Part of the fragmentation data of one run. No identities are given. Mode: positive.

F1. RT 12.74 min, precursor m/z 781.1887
781.188 [1.000]
371.103 [0.063]
356.069 [0.061]
355.065 [0.053]
373.097 [0.050]
357.065 [0.048]
299.070 [0.045]
267.995 [0.035]
359.034 [0.034]
372.103 [0.033]

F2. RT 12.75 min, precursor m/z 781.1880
781.190 [1.000]
223.058 [0.071]
299.047 [0.069]
445.125 [0.064]
372.095 [0.054]
373.095 [0.042]
693.990 [0.039]
315.113 [0.038]
355.067 [0.034]
371.101 [0.034]

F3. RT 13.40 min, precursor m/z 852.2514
355.066 [1.000]
371.098 [0.733]
299.060 [0.724]
225.038 [0.645]
445.121 [0.608]
429.087 [0.576]
223.062 [0.489]
285.011 [0.479]
808.001 [0.428]
372.098 [0.387]

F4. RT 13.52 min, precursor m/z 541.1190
541.119 [1.000]
301.054 [0.181]
299.060 [0.095]
505.109 [0.081]
539.227 [0.063]
282.039 [0.061]
521.125 [0.056]
507.093 [0.054]
522.146 [0.052]
218.010 [0.051]

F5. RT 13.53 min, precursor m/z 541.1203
541.121 [1.000]
299.062 [0.099]
452.906 [0.094]
372.175 [0.078]
187.053 [0.073]
169.054 [0.070]
196.089 [0.070]
283.287 [0.070]
167.052 [0.063]
301.073 [0.063]

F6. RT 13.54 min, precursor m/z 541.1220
541.123 [1.000]
538.344 [0.096]
181.084 [0.092]
299.060 [0.086]
538.166 [0.084]
283.277 [0.079]
301.058 [0.077]
538.568 [0.065]
319.248 [0.059]
509.005 [0.059]

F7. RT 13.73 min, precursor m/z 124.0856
124.086 [1.000]
83.058 [0.010]
121.960 [0.006]

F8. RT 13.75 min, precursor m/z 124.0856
124.085 [1.000]
83.059 [0.029]
97.064 [0.011]
117.963 [0.008]
84.054 [0.006]

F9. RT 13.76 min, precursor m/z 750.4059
709.381 [1.000]
711.383 [0.533]
710.379 [0.416]
712.389 [0.272]
693.348 [0.269]
331.149 [0.184]
694.356 [0.149]
255.041 [0.094]
489.175 [0.082]
473.160 [0.069]

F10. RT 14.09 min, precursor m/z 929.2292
929.221 [1.000]
372.102 [0.200]
355.072 [0.183]
371.098 [0.178]
429.089 [0.144]
357.070 [0.130]
431.084 [0.117]
446.123 [0.117]
223.062 [0.110]
299.065 [0.105]

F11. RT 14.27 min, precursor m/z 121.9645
121.966 [1.000]
118.512 [0.059]

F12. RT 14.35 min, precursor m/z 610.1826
610.183 [1.000]
355.068 [0.913]
356.068 [0.490]
299.061 [0.280]
239.092 [0.274]
357.071 [0.216]
285.008 [0.210]
167.053 [0.166]
225.041 [0.152]
373.084 [0.123]

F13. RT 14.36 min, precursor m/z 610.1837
355.069 [1.000]
610.176 [0.672]
357.069 [0.336]
299.058 [0.328]
281.050 [0.227]
310.836 [0.207]
285.006 [0.203]
373.079 [0.199]
356.062 [0.195]
239.096 [0.168]

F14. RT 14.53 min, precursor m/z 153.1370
153.138 [1.000]
113.101 [0.114]

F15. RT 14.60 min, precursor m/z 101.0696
101.069 [1.000]
82.938 [0.018]

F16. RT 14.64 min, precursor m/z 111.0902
97.009 [1.000]
88.003 [0.385]
106.013 [0.247]
98.005 [0.141]
111.089 [0.138]
89.002 [0.136]
100.010 [0.097]
107.013 [0.046]
78.996 [0.040]
109.019 [0.036]

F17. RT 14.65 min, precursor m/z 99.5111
97.008 [1.000]
88.004 [0.491]
98.007 [0.355]
89.002 [0.170]
83.996 [0.047]
78.990 [0.040]

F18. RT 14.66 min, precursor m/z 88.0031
78.995 [1.000]
85.004 [0.500]

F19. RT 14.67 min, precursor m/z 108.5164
98.011 [1.000]
106.015 [0.324]
94.013 [0.237]
107.015 [0.175]
97.010 [0.108]
98.950 [0.102]
93.954 [0.085]
88.003 [0.076]
96.991 [0.070]
87.004 [0.064]

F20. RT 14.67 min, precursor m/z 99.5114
97.008 [1.000]
88.003 [0.773]
98.006 [0.310]
78.998 [0.118]
88.999 [0.101]
83.996 [0.079]
79.996 [0.049]

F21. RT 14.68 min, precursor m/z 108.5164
98.012 [1.000]
87.004 [0.772]
96.009 [0.521]
106.013 [0.274]
105.015 [0.223]
80.932 [0.186]
87.913 [0.172]
106.034 [0.172]
86.008 [0.153]
89.012 [0.144]

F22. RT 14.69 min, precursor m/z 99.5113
97.009 [1.000]
88.004 [0.783]
98.005 [0.388]
89.002 [0.197]
78.998 [0.160]
87.002 [0.127]
96.010 [0.090]
79.996 [0.052]
97.989 [0.049]
92.992 [0.047]

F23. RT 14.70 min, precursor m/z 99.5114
97.008 [1.000]
87.003 [0.821]
96.008 [0.664]
88.003 [0.629]
97.027 [0.346]
89.000 [0.233]
98.008 [0.182]
84.871 [0.066]
92.957 [0.066]
90.946 [0.053]

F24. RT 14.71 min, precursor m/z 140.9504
140.949 [1.000]
98.973 [0.225]
113.962 [0.086]
134.993 [0.079]
102.943 [0.055]
131.971 [0.055]
100.948 [0.046]
116.989 [0.046]
118.946 [0.043]
125.972 [0.039]

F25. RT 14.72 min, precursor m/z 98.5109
87.003 [1.000]
96.008 [0.885]
97.008 [0.353]
88.004 [0.115]
95.010 [0.079]
77.998 [0.077]
90.946 [0.061]

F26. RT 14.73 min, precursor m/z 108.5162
87.003 [1.000]
96.008 [0.515]
99.946 [0.117]
95.011 [0.101]
98.012 [0.101]
86.005 [0.099]
77.998 [0.076]
105.015 [0.072]
97.990 [0.033]

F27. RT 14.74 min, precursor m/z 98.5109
87.003 [1.000]
96.008 [0.902]
97.010 [0.145]
77.998 [0.124]
88.003 [0.102]
88.023 [0.047]
95.011 [0.045]
86.005 [0.043]
90.942 [0.039]

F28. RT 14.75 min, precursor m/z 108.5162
87.003 [1.000]
96.008 [0.608]
77.999 [0.167]
86.006 [0.108]
105.013 [0.047]
97.030 [0.035]
77.003 [0.034]
99.943 [0.032]
97.009 [0.031]

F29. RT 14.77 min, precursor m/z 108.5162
87.003 [1.000]
96.008 [0.678]
86.005 [0.160]
99.948 [0.106]
90.949 [0.098]
95.012 [0.090]
98.013 [0.085]
78.002 [0.046]
82.991 [0.046]
98.951 [0.043]

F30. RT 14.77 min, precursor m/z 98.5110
87.003 [1.000]
96.009 [0.792]
77.998 [0.234]
97.008 [0.232]
88.002 [0.193]
86.004 [0.086]
88.023 [0.059]
90.950 [0.058]
87.110 [0.041]

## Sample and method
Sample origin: Citrus sinensis
MS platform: maXis 4G
This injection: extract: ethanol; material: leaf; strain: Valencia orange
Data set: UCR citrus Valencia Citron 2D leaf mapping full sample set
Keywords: citrus, HLB, greening, leaf, orange, citron
